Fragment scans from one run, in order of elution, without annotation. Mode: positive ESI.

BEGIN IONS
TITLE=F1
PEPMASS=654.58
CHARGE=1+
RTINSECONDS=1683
637.291 60
636.406 100
619.316 24
611.213 35
610.335 36
608.457 15
508.111 16
383.304 68
345.132 21
201.048 19
END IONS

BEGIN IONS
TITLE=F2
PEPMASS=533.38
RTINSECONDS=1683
533.386 74
516.185 66
515.219 100
505.274 18
491.355 56
489.259 61
488.163 29
465.143 70
408.160 21
385.307 25
END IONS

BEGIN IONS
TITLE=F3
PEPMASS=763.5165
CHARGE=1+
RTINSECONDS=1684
746.352 19
745.365 100
731.372 19
727.876 32
719.513 34
703.453 16
663.390 25
635.226 26
509.225 15
487.188 35
END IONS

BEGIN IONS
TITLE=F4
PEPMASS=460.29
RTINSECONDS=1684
443.218 42
442.240 100
441.203 14
433.325 14
417.191 37
416.169 33
415.138 18
401.270 15
379.995 44
315.298 15
END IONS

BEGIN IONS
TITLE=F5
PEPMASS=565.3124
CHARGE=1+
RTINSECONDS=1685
549.321 7
548.263 9
547.699 3
523.419 5
507.305 4
466.068 57
465.023 100
464.506 7
386.359 46
385.272 78
END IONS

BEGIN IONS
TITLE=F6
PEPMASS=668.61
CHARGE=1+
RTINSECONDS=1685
651.120 100
650.419 77
649.898 22
633.354 24
625.449 23
623.993 32
623.238 40
541.504 31
385.417 26
328.874 22
END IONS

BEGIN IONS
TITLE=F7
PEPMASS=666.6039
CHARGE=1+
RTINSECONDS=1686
666.600 44
649.291 18
648.323 41
625.398 20
623.284 21
610.291 100
609.342 31
607.327 16
554.227 35
553.176 22
END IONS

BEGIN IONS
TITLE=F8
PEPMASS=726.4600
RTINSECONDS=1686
708.647 25
708.072 20
701.435 15
683.406 29
682.645 12
472.149 13
449.390 21
432.021 20
431.202 100
385.404 11
END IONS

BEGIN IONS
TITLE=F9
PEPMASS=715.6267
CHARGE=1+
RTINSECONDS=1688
698.133 34
697.399 100
672.393 16
671.532 23
657.374 44
655.285 24
595.276 32
587.115 18
448.002 15
430.808 20
END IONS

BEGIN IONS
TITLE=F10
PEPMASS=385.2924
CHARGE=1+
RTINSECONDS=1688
368.084 55
367.219 100
357.286 34
343.157 14
341.236 18
340.184 13
339.146 22
326.341 14
325.185 11
310.300 19
END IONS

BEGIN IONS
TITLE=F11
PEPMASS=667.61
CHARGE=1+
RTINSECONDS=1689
650.303 76
649.406 100
639.347 28
631.115 20
624.333 34
623.251 34
622.258 20
603.466 19
551.368 22
521.379 21
END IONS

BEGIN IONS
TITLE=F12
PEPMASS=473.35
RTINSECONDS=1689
456.199 25
455.215 39
454.278 6
437.150 5
431.191 88
430.327 12
429.195 15
428.302 8
414.930 4
413.248 100
END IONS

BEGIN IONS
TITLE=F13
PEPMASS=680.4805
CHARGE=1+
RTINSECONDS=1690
664.333 64
663.335 100
662.793 42
654.554 37
636.435 34
517.367 31
487.296 35
465.274 30
424.386 34
357.018 27
END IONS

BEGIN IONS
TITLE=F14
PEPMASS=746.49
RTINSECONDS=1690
729.521 6
728.590 11
727.966 19
702.236 6
686.506 9
663.389 100
618.384 5
607.443 8
552.931 5
487.237 5
END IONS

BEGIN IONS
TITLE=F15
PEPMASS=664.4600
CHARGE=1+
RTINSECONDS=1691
647.224 1
646.290 1
608.258 100
607.199 71
552.203 36
551.264 31
550.759 1
496.192 3
495.222 3
END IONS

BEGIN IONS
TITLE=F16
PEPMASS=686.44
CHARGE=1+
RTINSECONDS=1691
669.099 53
668.326 100
667.459 38
658.436 24
656.658 20
642.125 35
641.244 22
640.296 76
639.459 29
605.355 23
END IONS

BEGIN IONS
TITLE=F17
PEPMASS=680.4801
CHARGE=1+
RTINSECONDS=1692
663.407 100
662.164 37
653.482 26
636.424 30
624.796 28
621.952 20
608.200 20
551.755 22
486.717 40
427.359 17
END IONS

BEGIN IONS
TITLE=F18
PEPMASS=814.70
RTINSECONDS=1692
796.447 100
782.268 20
777.982 45
769.449 22
754.391 22
732.908 32
710.230 22
663.429 42
486.309 21
418.159 36
END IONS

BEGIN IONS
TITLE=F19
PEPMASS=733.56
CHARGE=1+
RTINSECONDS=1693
716.754 22
715.442 100
714.694 32
701.432 35
689.234 34
463.206 29
453.436 26
396.772 24
352.207 24
349.187 21
END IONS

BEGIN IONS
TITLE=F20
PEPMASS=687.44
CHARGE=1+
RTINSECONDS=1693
670.371 29
669.236 100
656.442 29
652.181 17
651.146 27
643.920 18
643.144 41
642.191 52
641.210 22
371.072 25
END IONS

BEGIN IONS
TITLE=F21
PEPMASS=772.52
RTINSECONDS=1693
755.176 28
754.332 100
726.229 19
663.255 73
644.560 16
569.415 17
501.301 18
440.387 18
409.977 17
342.110 22
END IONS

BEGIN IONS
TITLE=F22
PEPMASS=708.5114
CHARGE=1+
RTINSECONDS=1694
691.283 4
690.508 2
689.824 1
665.335 1
664.337 1
663.220 100
662.071 1
607.235 14
588.720 1
END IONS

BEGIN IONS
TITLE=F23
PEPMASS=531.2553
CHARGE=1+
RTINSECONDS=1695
514.292 2
513.204 13
512.203 3
452.233 7
451.306 34
443.333 2
427.320 2
412.299 21
411.318 100
363.392 3
END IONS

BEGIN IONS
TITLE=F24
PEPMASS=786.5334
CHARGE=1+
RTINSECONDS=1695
769.939 12
769.366 10
743.350 8
741.139 7
718.752 6
664.228 100
663.178 14
641.357 6
608.231 11
431.304 7
END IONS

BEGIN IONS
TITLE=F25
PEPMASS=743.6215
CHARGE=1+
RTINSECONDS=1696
727.625 37
726.080 16
725.409 100
685.404 22
664.291 22
626.636 11
560.267 10
489.320 20
412.415 9
411.163 11
END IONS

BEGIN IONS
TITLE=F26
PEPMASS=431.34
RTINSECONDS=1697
414.277 22
413.234 100
403.203 11
399.230 5
390.037 7
389.214 6
388.290 8
387.234 9
372.249 7
371.273 8
END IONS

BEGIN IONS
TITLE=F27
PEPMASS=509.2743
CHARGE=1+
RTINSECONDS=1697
492.216 53
491.153 100
490.290 20
473.384 23
466.223 27
465.228 53
463.240 22
462.157 17
394.306 29
347.152 20
END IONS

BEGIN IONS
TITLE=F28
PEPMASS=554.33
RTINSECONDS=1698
537.192 15
536.268 20
535.376 5
526.385 4
511.327 8
510.472 5
508.995 7
508.119 4
495.279 5
429.318 100
END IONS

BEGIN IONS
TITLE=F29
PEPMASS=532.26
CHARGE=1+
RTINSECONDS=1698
515.183 2
514.214 3
452.345 10
451.349 33
443.277 3
427.328 4
413.240 3
412.312 30
411.309 100
239.054 2
END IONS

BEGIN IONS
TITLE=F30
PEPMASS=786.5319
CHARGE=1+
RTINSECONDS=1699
768.171 4
744.424 7
742.380 3
728.658 3
712.228 4
683.473 4
663.346 100
662.499 4
607.098 5
358.303 2
END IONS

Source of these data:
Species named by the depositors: Coral reef sea water
Mass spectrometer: 7T LTQ FT Ultra, Thermo Fisher Scientific
Material: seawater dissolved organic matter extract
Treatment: off reef seawater
Setting: near-shore hard bottom reef
Method: reverse phase LC, positive ESI, FT-ICR
Title: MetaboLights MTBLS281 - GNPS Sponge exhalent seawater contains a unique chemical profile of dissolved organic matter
